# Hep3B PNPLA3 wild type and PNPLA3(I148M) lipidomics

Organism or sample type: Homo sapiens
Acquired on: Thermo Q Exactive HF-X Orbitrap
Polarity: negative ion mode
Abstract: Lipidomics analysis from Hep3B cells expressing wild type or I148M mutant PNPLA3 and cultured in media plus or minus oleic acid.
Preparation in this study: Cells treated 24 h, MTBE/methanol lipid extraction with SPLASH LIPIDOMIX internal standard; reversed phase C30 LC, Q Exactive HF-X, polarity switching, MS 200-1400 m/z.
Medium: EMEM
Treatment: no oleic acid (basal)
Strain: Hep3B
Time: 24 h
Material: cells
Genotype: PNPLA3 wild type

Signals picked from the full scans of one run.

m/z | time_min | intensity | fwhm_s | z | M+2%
300.9750 | 5.25 | 4.8e4 | 19 | - | -
362.9416 | 5.25 | 4.5e4 | 17 | - | -
440.8888 | 5.25 | 4.3e4 | 27 | - | -
795.6357 | 5.27 | 1.1e5 | 22 | - | -
452.9226 | 5.27 | 7.2e4 | 18 | - | -
743.5950 | 5.27 | 5.8e4 | 19 | 1 | -
758.5879 | 5.27 | 5.2e4 | 25 | - | -
250.9644 | 5.29 | 4.5e4 | 22 | - | -
520.9101 | 5.33 | 8.2e4 | 24 | - | -
381.1739 | 5.35 | 1.2e5 | 14 | 1 | -
861.5925 | 5.36 | 9.5e4 | 17 | - | -
859.5875 | 5.38 | 3.4e5 | 22 | - | -
763.6039 | 5.38 | 3.4e5 | 25 | - | -
811.5824 | 5.38 | 1.5e5 | 25 | 1 | -
446.9057 | 5.38 | 8.7e4 | 24 | - | -
310.9311 | 5.38 | 8.3e4 | 25 | - | -
735.5819 | 5.39 | 2.0e5 | 25 | - | -
760.5856 | 5.39 | 5.6e4 | 9 | - | -
576.8637 | 5.39 | 4.4e4 | 8 | - | -
327.2539 | 5.41 | 6.7e4 | 12 | - | -
207.0883 | 5.41 | 6.1e4 | 24 | - | -
232.9863 | 5.42 | 2.8e5 | 26 | - | -
860.5905 | 5.42 | 2.4e5 | 19 | - | -
271.0159 | 5.42 | 2.1e5 | 30 | - | -
742.6320 | 5.42 | 1.8e5 | 24 | 1 | -
747.6170 | 5.42 | 1.5e5 | 23 | - | -
368.9614 | 5.42 | 1.1e5 | 24 | - | -
839.6187 | 5.42 | 9.6e4 | 17 | 1 | 28
764.6069 | 5.42 | 9.1e4 | 23 | 1 | -
426.1714 | 5.42 | 7.1e4 | 12 | - | -
214.4324 | 5.42 | 6.2e4 | 13 | - | -
637.4326 | 5.42 | 4.9e4 | 8 | 1 | -
397.1686 | 5.42 | 4.9e4 | 10 | - | -
829.5929 | 5.42 | 4.0e4 | 19 | - | -
736.5851 | 5.44 | 1.1e5 | 19 | 1 | -
226.9655 | 5.44 | 3.9e4 | 23 | - | -
357.2800 | 5.52 | 5.6e4 | 13 | - | -
533.2919 | 5.91 | 3.9e4 | 9 | 1 | -
534.3565 | 6.00 | 9.3e4 | 8 | 1 | -
596.3934 | 6.02 | 1.9e5 | 17 | 1 | -
508.3407 | 6.05 | 2.7e5 | 8 | 1 | 5
715.6131 | 6.16 | 6.8e4 | 15 | - | -
812.5855 | 6.16 | 5.2e4 | 13 | - | -
742.6321 | 6.17 | 1.4e5 | 24 | 1 | -
859.5877 | 6.19 | 1.9e5 | 13 | 1 | 22
840.6218 | 6.19 | 4.2e4 | 11 | - | -
811.5821 | 6.20 | 9.4e4 | 14 | - | -
760.5859 | 6.20 | 3.8e4 | 31 | 1 | -
839.6189 | 6.23 | 6.1e4 | 15 | - | -
446.3765 | 6.23 | 6.0e4 | 11 | 1 | -
794.6325 | 6.26 | 2.0e5 | 16 | 1 | -
212.9645 | 6.48 | 4.6e4 | 117 | - | -
760.5857 | 6.50 | 5.8e4 | 13 | - | -
431.3164 | 6.74 | 4.7e4 | 5 | - | -
233.9302 | 6.79 | 3.2e5 | 4 | - | -
224.8799 | 6.79 | 2.5e5 | 4 | - | -
221.8783 | 6.79 | 2.5e5 | 4 | - | -
207.9306 | 6.79 | 2.4e5 | 4 | - | -
218.8775 | 6.79 | 2.2e5 | 4 | - | -
299.9189 | 6.79 | 1.7e5 | 4 | - | -
232.9307 | 6.79 | 1.5e5 | 6 | - | -
204.9398 | 6.79 | 8.1e4 | 4 | - | -
202.9284 | 6.79 | 7.6e4 | 5 | - | -
202.9390 | 6.79 | 5.7e4 | 6 | - | -
234.9289 | 6.79 | 4.8e4 | 5 | - | -
773.6417 | 6.79 | 4.5e4 | 35 | - | -
327.2903 | 6.79 | 4.1e4 | 6 | - | -
804.5763 | 6.83 | 1.2e5 | 4 | 1 | -
494.3623 | 6.83 | 1.2e5 | 12 | 1 | -
776.5451 | 6.83 | 8.0e4 | 4 | 1 | -
830.5918 | 6.83 | 5.2e4 | 4 | - | -
883.5134 | 6.85 | 3.9e4 | 6 | 1 | -
582.4141 | 6.86 | 8.6e4 | 16 | 1 | -
409.3111 | 6.97 | 7.6e4 | 25 | - | -
520.9099 | 7.08 | 1.4e5 | 11 | - | -
764.6071 | 7.08 | 9.2e4 | 47 | - | -
452.9228 | 7.08 | 6.6e4 | 17 | - | -
582.8803 | 7.08 | 5.1e4 | 8 | - | -
758.5880 | 7.08 | 4.2e4 | 13 | - | -
811.5825 | 7.09 | 1.5e5 | 12 | - | -
839.6186 | 7.09 | 1.3e5 | 9 | 1 | -
841.6282 | 7.09 | 1.2e5 | 11 | 1 | -
316.9478 | 7.09 | 9.9e4 | 19 | - | -
309.2798 | 7.09 | 5.6e4 | 6 | - | -
300.9754 | 7.09 | 5.0e4 | 11 | - | -
399.1844 | 7.09 | 4.9e4 | 7 | - | -
473.2827 | 7.09 | 4.0e4 | 6 | - | -
283.2643 | 7.11 | 1.1e5 | 8 | 1 | -
383.1896 | 7.11 | 6.5e4 | 10 | - | -
407.1688 | 7.12 | 4.0e4 | 8 | - | -
741.4717 | 7.17 | 3.8e4 | 7 | 1 | -
789.4715 | 7.23 | 8.6e4 | 6 | 1 | -
593.4060 | 7.25 | 1.2e5 | 7 | 1 | -
661.4396 | 7.31 | 5.7e4 | 5 | - | -
691.5035 | 7.35 | 6.4e4 | 14 | - | -
228.9054 | 7.40 | 2.9e5 | 97 | - | -
212.9104 | 7.40 | 2.1e5 | 148 | - | -
286.0267 | 7.40 | 5.1e4 | 5 | - | -
368.9613 | 7.41 | 1.2e5 | 24 | - | -
212.8814 | 7.41 | 5.2e4 | 9 | - | -
735.5819 | 7.43 | 2.5e5 | 30 | 1 | 50
742.6320 | 7.43 | 2.2e5 | 27 | 1 | -
715.6128 | 7.43 | 1.1e5 | 20 | 1 | 44
1063.4478 | 7.43 | 8.9e4 | 5 | 1 | -
872.9745 | 7.43 | 6.3e4 | 6 | - | -
1070.4686 | 7.43 | 6.2e4 | 8 | - | -
204.9701 | 7.43 | 5.5e4 | 9 | - | -
790.6313 | 7.43 | 4.6e4 | 13 | - | -
811.5821 | 7.44 | 2.9e5 | 10 | 1 | -
841.6274 | 7.44 | 2.7e5 | 8 | 1 | -
1001.4779 | 7.44 | 2.7e5 | 6 | 1 | -
743.5950 | 7.44 | 8.6e4 | 23 | 1 | -
1131.4342 | 7.44 | 7.7e4 | 9 | 1 | -
829.5921 | 7.44 | 7.7e4 | 6 | 1 | -
1137.4514 | 7.44 | 7.3e4 | 8 | - | -
865.0375 | 7.44 | 7.0e4 | 7 | - | -
858.1282 | 7.44 | 5.9e4 | 7 | - | -
216.3807 | 7.44 | 5.6e4 | 6 | - | -
302.8300 | 7.44 | 5.4e4 | 8 | - | -
250.9645 | 7.44 | 5.1e4 | 17 | - | -
359.0707 | 7.44 | 4.9e4 | 20 | - | -
216.3754 | 7.44 | 4.8e4 | 10 | - | -
236.1051 | 7.44 | 4.5e4 | 11 | - | -
950.4758 | 7.44 | 4.3e4 | 6 | - | -
243.1598 | 7.44 | 4.3e4 | 8 | - | -
595.3253 | 7.44 | 4.0e4 | 5 | - | -
840.5406 | 7.44 | 3.9e4 | 22 | - | -
228.9937 | 7.44 | 3.7e4 | 16 | - | -
839.6189 | 7.46 | 2.1e5 | 8 | 1 | -
214.4309 | 7.46 | 1.3e5 | 9 | - | -
995.4602 | 7.46 | 1.2e5 | 5 | 1 | -
473.2822 | 7.46 | 1.2e5 | 5 | - | -
407.1686 | 7.46 | 9.7e4 | 6 | - | -
821.6598 | 7.46 | 8.7e4 | 5 | - | -
773.6416 | 7.46 | 8.5e4 | 11 | 1 | -
1733.0122 | 7.46 | 8.4e4 | 5 | - | -
791.6130 | 7.46 | 8.0e4 | 5 | - | -
691.4551 | 7.46 | 8.0e4 | 9 | - | -
207.0882 | 7.46 | 5.9e4 | 11 | - | -
758.5875 | 7.46 | 5.8e4 | 13 | - | -
1199.4218 | 7.46 | 4.9e4 | 10 | - | -
210.8836 | 7.46 | 4.7e4 | 23 | - | -
221.1544 | 7.46 | 3.8e4 | 6 | - | -
232.9863 | 7.47 | 2.4e5 | 30 | - | -
293.1757 | 7.47 | 1.6e5 | 9 | - | -
1069.4644 | 7.47 | 1.3e5 | 8 | - | -
299.9189 | 7.47 | 1.3e5 | 10 | - | -
210.9687 | 7.47 | 6.2e4 | 93 | - | -
430.0689 | 7.47 | 6.0e4 | 11 | - | -
215.1285 | 7.47 | 3.9e4 | 45 | - | -
311.2228 | 7.49 | 5.1e4 | 16 | - | -
215.0922 | 7.49 | 4.9e4 | 6 | - | -
853.4900 | 7.49 | 4.9e4 | 5 | - | -
239.0923 | 7.49 | 4.7e4 | 5 | - | -
248.8887 | 7.49 | 4.1e4 | 23 | - | -
486.9967 | 7.50 | 4.6e4 | 12 | - | -
348.9539 | 7.52 | 7.3e4 | 46 | - | -
429.3373 | 7.52 | 4.9e4 | 9 | - | -
650.4406 | 7.55 | 8.9e4 | 14 | - | -
562.3878 | 7.56 | 2.9e5 | 6 | 1 | -
859.4758 | 7.56 | 7.6e4 | 7 | 1 | -
506.3615 | 7.56 | 5.7e4 | 9 | - | -
717.5195 | 7.58 | 1.6e5 | 12 | 1 | -
927.4624 | 7.58 | 3.8e4 | 7 | - | -
858.5496 | 7.61 | 5.4e4 | 14 | - | -
694.4669 | 7.67 | 1.0e5 | 15 | 1 | -
717.4717 | 7.69 | 1.5e5 | 14 | 1 | 11
624.4248 | 7.70 | 6.1e4 | 15 | 1 | -
664.4356 | 7.76 | 5.4e4 | 7 | 1 | -
935.5056 | 7.82 | 4.4e4 | 6 | 1 | -
222.8778 | 7.85 | 2.8e5 | 4 | - | -
220.8771 | 7.85 | 1.8e5 | 4 | - | -
219.8783 | 7.85 | 1.6e5 | 5 | - | -
216.8793 | 7.85 | 1.4e5 | 8 | - | -
233.9303 | 7.85 | 1.3e5 | 4 | - | -
224.8799 | 7.85 | 1.2e5 | 4 | - | -
218.8774 | 7.85 | 1.0e5 | 4 | - | -
221.8784 | 7.85 | 9.0e4 | 6 | - | -
207.9308 | 7.85 | 7.4e4 | 4 | - | -
232.9306 | 7.85 | 7.2e4 | 5 | - | -
885.4905 | 7.88 | 6.4e4 | 7 | 1 | -
652.4355 | 7.98 | 4.5e4 | 7 | 1 | -
779.4859 | 7.99 | 4.6e4 | 9 | 1 | -
879.5026 | 8.05 | 5.9e4 | 6 | 1 | -
705.5193 | 8.12 | 1.0e5 | 11 | 1 | 11
901.5455 | 8.13 | 5.9e4 | 6 | 1 | -
214.4290 | 8.15 | 4.1e4 | 16 | - | -
767.4877 | 8.16 | 1.4e5 | 7 | 1 | -
829.4876 | 8.18 | 1.8e5 | 6 | 1 | 11
873.4901 | 8.21 | 3.7e4 | 6 | - | -
842.5557 | 8.24 | 2.2e5 | 20 | 1 | -
866.5554 | 8.24 | 7.8e4 | 13 | - | -
868.5698 | 8.25 | 7.1e4 | 21 | 1 | -
935.5057 | 8.25 | 5.7e4 | 6 | 1 | -
665.4408 | 8.25 | 4.1e4 | 8 | - | -
743.4874 | 8.30 | 2.1e5 | 26 | 1 | -
514.8931 | 8.30 | 4.6e4 | 66 | - | -
229.9055 | 8.30 | 3.8e4 | 49 | - | -
754.5032 | 8.31 | 8.7e4 | 9 | 1 | -
778.5033 | 8.31 | 5.4e4 | 13 | 1 | -
896.5451 | 8.33 | 1.2e5 | 13 | 1 | -
735.5308 | 8.33 | 4.5e4 | 9 | 1 | -
754.4668 | 8.33 | 4.0e4 | 7 | 1 | -
731.4878 | 8.34 | 1.1e5 | 15 | 1 | -
690.4511 | 8.34 | 5.8e4 | 8 | - | -
704.4515 | 8.34 | 4.3e4 | 14 | - | -
763.5611 | 8.36 | 7.4e4 | 18 | 1 | -
381.3374 | 8.38 | 3.2e5 | 6 | 1 | -
691.4557 | 8.38 | 1.0e5 | 11 | 1 | -
791.4876 | 8.38 | 8.6e4 | 7 | 1 | -
1137.6912 | 8.38 | 3.8e4 | 6 | - | -
1269.7319 | 8.39 | 7.7e4 | 6 | 1 | 31
731.5346 | 8.39 | 7.6e4 | 23 | 1 | -
844.5664 | 8.39 | 5.5e4 | 23 | 1 | -
1082.6490 | 8.39 | 4.3e4 | 8 | 1 | -
780.5189 | 8.42 | 7.1e4 | 17 | 1 | -
708.4840 | 8.42 | 5.9e4 | 8 | - | -
804.5194 | 8.42 | 4.0e4 | 9 | - | -
808.4894 | 8.44 | 5.0e4 | 6 | 1 | -
831.5184 | 8.47 | 1.2e5 | 9 | - | -
932.4882 | 8.47 | 4.5e4 | 13 | 1 | -
752.4878 | 8.47 | 3.7e4 | 7 | - | -
520.3772 | 8.48 | 2.8e5 | 11 | 1 | -
864.5012 | 8.48 | 1.0e5 | 14 | 1 | -
678.4507 | 8.50 | 1.1e5 | 7 | 1 | -
1040.6381 | 8.50 | 1.0e5 | 7 | 1 | 25
764.4986 | 8.50 | 7.8e4 | 5 | - | -
945.2023 | 8.50 | 4.7e4 | 5 | 1 | 58
280.0550 | 8.50 | 4.0e4 | 32 | - | -
920.5959 | 8.51 | 9.5e4 | 5 | 1 | -
314.1122 | 8.51 | 7.0e4 | 104 | - | -
355.3219 | 8.53 | 8.0e4 | 4 | - | -
780.4811 | 8.53 | 5.6e4 | 11 | - | -
310.9310 | 8.54 | 5.7e4 | 71 | - | -
492.3824 | 8.54 | 4.8e4 | 10 | - | -
717.4718 | 8.56 | 1.9e5 | 9 | 1 | -
560.3694 | 8.56 | 4.1e4 | 8 | - | -
761.5454 | 8.59 | 2.8e5 | 11 | 1 | -
807.5184 | 8.60 | 7.2e4 | 17 | 1 | -
212.9645 | 8.60 | 4.2e4 | 70 | - | -
867.5071 | 8.60 | 4.1e4 | 5 | - | -
776.4490 | 8.60 | 4.0e4 | 5 | - | -
742.5036 | 8.60 | 3.8e4 | 8 | - | -
550.3876 | 8.62 | 6.7e4 | 9 | - | -
249.9635 | 8.65 | 2.7e5 | 92 | - | -
1370.7796 | 8.65 | 8.0e4 | 5 | 1 | -
693.4712 | 8.66 | 2.6e5 | 7 | 1 | -
872.5440 | 8.66 | 2.0e5 | 13 | 1 | -
329.0325 | 8.66 | 1.8e5 | 173 | - | -
762.5089 | 8.66 | 9.1e4 | 12 | - | -
430.0689 | 8.66 | 7.5e4 | 33 | - | -
297.0591 | 8.66 | 5.9e4 | 28 | - | -
406.1845 | 8.66 | 4.8e4 | 4 | - | -
522.3929 | 8.68 | 1.3e5 | 13 | 1 | -
890.5167 | 8.68 | 1.2e5 | 18 | - | -
691.5552 | 8.68 | 5.7e4 | 25 | - | -
774.5221 | 8.68 | 4.8e4 | 15 | - | -
264.9343 | 8.69 | 1.1e5 | 35 | - | -
767.4874 | 8.69 | 7.1e4 | 8 | - | -
594.4346 | 8.69 | 6.9e4 | 4 | - | -
269.2122 | 8.69 | 4.9e4 | 8 | - | -
286.0267 | 8.69 | 4.1e4 | 18 | - | -
204.9700 | 8.69 | 3.8e4 | 10 | - | -
861.4902 | 8.71 | 2.8e5 | 6 | 1 | -
610.4455 | 8.71 | 1.8e5 | 21 | 1 | -
929.4777 | 8.71 | 1.3e5 | 6 | - | -
997.4648 | 8.71 | 6.9e4 | 6 | - | -
958.5039 | 8.71 | 6.8e4 | 12 | - | -
718.5746 | 8.72 | 1.6e5 | 26 | 1 | -
666.4506 | 8.72 | 1.5e5 | 8 | 1 | -
757.5023 | 8.72 | 1.0e5 | 11 | - | -
991.4459 | 8.72 | 5.0e4 | 6 | - | -
823.4873 | 8.72 | 5.0e4 | 12 | - | -
751.6093 | 8.72 | 4.3e4 | 6 | - | -
383.3528 | 8.72 | 4.2e4 | 9 | - | -
1167.7008 | 8.74 | 3.2e5 | 6 | 1 | 25
214.4304 | 8.74 | 1.5e5 | 5 | - | -
843.5586 | 8.74 | 9.0e4 | 10 | - | -
285.2071 | 8.74 | 6.0e4 | 21 | - | -
212.8814 | 8.74 | 4.9e4 | 31 | - | -
1066.6532 | 8.75 | 3.1e5 | 7 | 1 | 16
771.5778 | 8.75 | 2.7e5 | 14 | 1 | -
802.4636 | 8.75 | 2.1e5 | 6 | 1 | -
815.5613 | 8.75 | 1.5e5 | 15 | 1 | -
870.4517 | 8.75 | 8.6e4 | 5 | - | -
236.1051 | 8.75 | 8.1e4 | 15 | - | -
277.1444 | 8.75 | 5.4e4 | 8 | - | -
530.3099 | 8.75 | 4.9e4 | 14 | - | -
226.9655 | 8.75 | 4.7e4 | 8 | - | -
299.2591 | 8.75 | 4.7e4 | 11 | - | -
595.3245 | 8.77 | 6.7e4 | 10 | - | -
283.1914 | 8.77 | 4.7e4 | 12 | - | -
763.5123 | 8.77 | 4.7e4 | 7 | - | -
923.4902 | 8.78 | 1.1e5 | 5 | - | -
791.6124 | 8.78 | 8.0e4 | 19 | - | -
796.6347 | 8.78 | 7.5e4 | 16 | - | -
221.1543 | 8.78 | 6.9e4 | 15 | - | -
743.6336 | 8.78 | 6.6e4 | 16 | - | -
898.5607 | 8.80 | 1.9e5 | 13 | 1 | -
750.6064 | 8.80 | 1.6e5 | 17 | - | -
784.4917 | 8.80 | 1.0e5 | 9 | - | -
840.6215 | 8.80 | 9.1e4 | 20 | - | -
239.0921 | 8.80 | 6.4e4 | 23 | - | -
227.0921 | 8.80 | 6.3e4 | 20 | - | -
949.4744 | 8.81 | 1.7e5 | 12 | 1 | -
1091.4676 | 8.81 | 1.0e5 | 12 | - | -
754.5032 | 8.81 | 7.6e4 | 5 | - | -
312.1720 | 8.81 | 6.9e4 | 27 | - | -
211.0972 | 8.81 | 5.8e4 | 20 | - | -
889.5123 | 8.83 | 1.5e5 | 12 | - | -
682.6184 | 8.83 | 8.3e4 | 17 | - | -
210.8835 | 8.83 | 7.0e4 | 18 | - | -
744.5967 | 8.84 | 9.7e4 | 13 | - | -
703.5906 | 8.84 | 9.7e4 | 12 | - | -
481.4626 | 8.84 | 5.6e4 | 21 | - | -
212.9787 | 8.86 | 3.2e5 | 126 | - | -
1023.4804 | 8.86 | 1.7e5 | 11 | 1 | -
839.6186 | 8.86 | 1.3e5 | 18 | - | -
820.9539 | 8.86 | 7.2e4 | 7 | - | -
895.5493 | 8.87 | 3.2e5 | 7 | 1 | -
811.5826 | 8.87 | 2.7e5 | 19 | 1 | -
1640.0417 | 8.87 | 1.9e5 | 6 | 1 | 53
214.4281 | 8.87 | 1.7e5 | 7 | - | -
841.6276 | 8.87 | 1.5e5 | 15 | 1 | -
812.7247 | 8.87 | 1.2e5 | 8 | - | -
797.6008 | 8.87 | 1.1e5 | 20 | - | -
773.6424 | 8.87 | 8.8e4 | 12 | - | -
294.9503 | 8.87 | 8.6e4 | 17 | - | -
269.2123 | 8.87 | 7.4e4 | 11 | - | -
904.4923 | 8.87 | 6.5e4 | 13 | - | -
302.8329 | 8.87 | 6.3e4 | 11 | - | -
368.9616 | 8.87 | 6.0e4 | 7 | - | -
302.8281 | 8.87 | 5.7e4 | 20 | - | -
1159.4565 | 8.87 | 5.5e4 | 10 | - | -
408.1723 | 8.87 | 5.4e4 | 16 | - | -
871.5340 | 8.87 | 5.4e4 | 4 | - | -
904.6002 | 8.89 | 3.3e5 | 5 | 1 | -
743.4866 | 8.89 | 2.9e5 | 7 | 1 | -
681.6152 | 8.89 | 2.4e5 | 13 | - | -
473.2825 | 8.89 | 1.9e5 | 14 | 1 | -
829.5918 | 8.89 | 1.9e5 | 15 | 1 | -
481.3322 | 8.89 | 1.5e5 | 15 | 1 | -
1017.4619 | 8.89 | 1.4e5 | 11 | - | -
743.5947 | 8.89 | 1.3e5 | 13 | - | -
727.5998 | 8.89 | 1.3e5 | 11 | 1 | -
826.3988 | 8.89 | 1.2e5 | 10 | - | -
1085.4506 | 8.89 | 1.0e5 | 10 | - | -
1663.0252 | 8.89 | 1.0e5 | 6 | - | -
204.8793 | 8.89 | 7.6e4 | 12 | - | -
827.4150 | 8.89 | 7.2e4 | 5 | - | -
205.1353 | 8.89 | 6.8e4 | 9 | - | -
204.8847 | 8.89 | 6.6e4 | 5 | - | -
297.1621 | 8.89 | 6.6e4 | 8 | - | -
205.1306 | 8.89 | 6.3e4 | 8 | - | -
315.2540 | 8.89 | 4.5e4 | 13 | - | -
620.4506 | 8.90 | 3.3e5 | 7 | 1 | -
795.5876 | 8.90 | 3.1e5 | 29 | 1 | -
857.5203 | 8.90 | 9.8e4 | 5 | - | -
1494.0534 | 8.90 | 7.4e4 | 5 | - | -
204.9399 | 8.90 | 7.0e4 | 17 | - | -
1153.4367 | 8.90 | 6.5e4 | 16 | - | -
553.4665 | 8.90 | 6.4e4 | 7 | - | -
297.2434 | 8.90 | 5.8e4 | 39 | - | -
407.1685 | 8.92 | 1.6e5 | 22 | - | -
766.5243 | 8.92 | 9.8e4 | 15 | - | -
1257.7295 | 8.92 | 9.0e4 | 6 | - | -
760.5139 | 8.92 | 7.5e4 | 11 | - | -
280.9829 | 8.92 | 7.2e4 | 24 | - | -
923.5643 | 8.92 | 6.7e4 | 5 | - | -
310.9309 | 8.92 | 5.9e4 | 37 | - | -
787.5224 | 8.93 | 1.8e5 | 15 | 1 | -
843.5038 | 8.93 | 1.7e5 | 5 | 1 | -
710.4763 | 8.93 | 1.1e5 | 10 | 1 | -
552.4635 | 8.93 | 9.3e4 | 9 | - | -
1018.4662 | 8.93 | 8.4e4 | 12 | - | -
243.1599 | 8.93 | 7.3e4 | 13 | - | -
659.5125 | 8.95 | 3.1e5 | 12 | 1 | -
923.4968 | 8.95 | 5.5e4 | 6 | - | -
215.1285 | 8.95 | 5.1e4 | 23 | - | -
803.4667 | 8.95 | 4.8e4 | 6 | - | -
286.0267 | 8.95 | 4.5e4 | 9 | - | -
922.5597 | 8.97 | 7.4e4 | 10 | - | -
1066.6530 | 8.98 | 6.1e4 | 6 | - | -
348.9541 | 8.98 | 4.6e4 | 20 | - | -
857.5331 | 8.99 | 1.9e5 | 6 | 1 | -
227.9816 | 8.99 | 4.1e4 | 14 | - | -
297.0591 | 8.99 | 3.7e4 | 23 | - | -
1354.7841 | 9.01 | 1.8e5 | 6 | 1 | 34
842.5552 | 9.01 | 1.4e5 | 17 | - | -
758.5424 | 9.01 | 5.4e4 | 6 | - | -
359.0708 | 9.01 | 5.2e4 | 41 | - | -
834.5098 | 9.03 | 7.7e4 | 6 | - | -
314.1121 | 9.03 | 5.7e4 | 25 | - | -
224.8799 | 9.03 | 5.1e4 | 32 | - | -
221.8784 | 9.03 | 4.9e4 | 23 | - | -
691.5554 | 9.03 | 3.7e4 | 19 | - | -
702.5873 | 9.04 | 1.5e5 | 52 | - | -
813.4913 | 9.04 | 1.1e5 | 13 | 1 | -
731.4705 | 9.04 | 5.5e4 | 8 | - | -
958.5050 | 9.04 | 3.9e4 | 15 | - | -
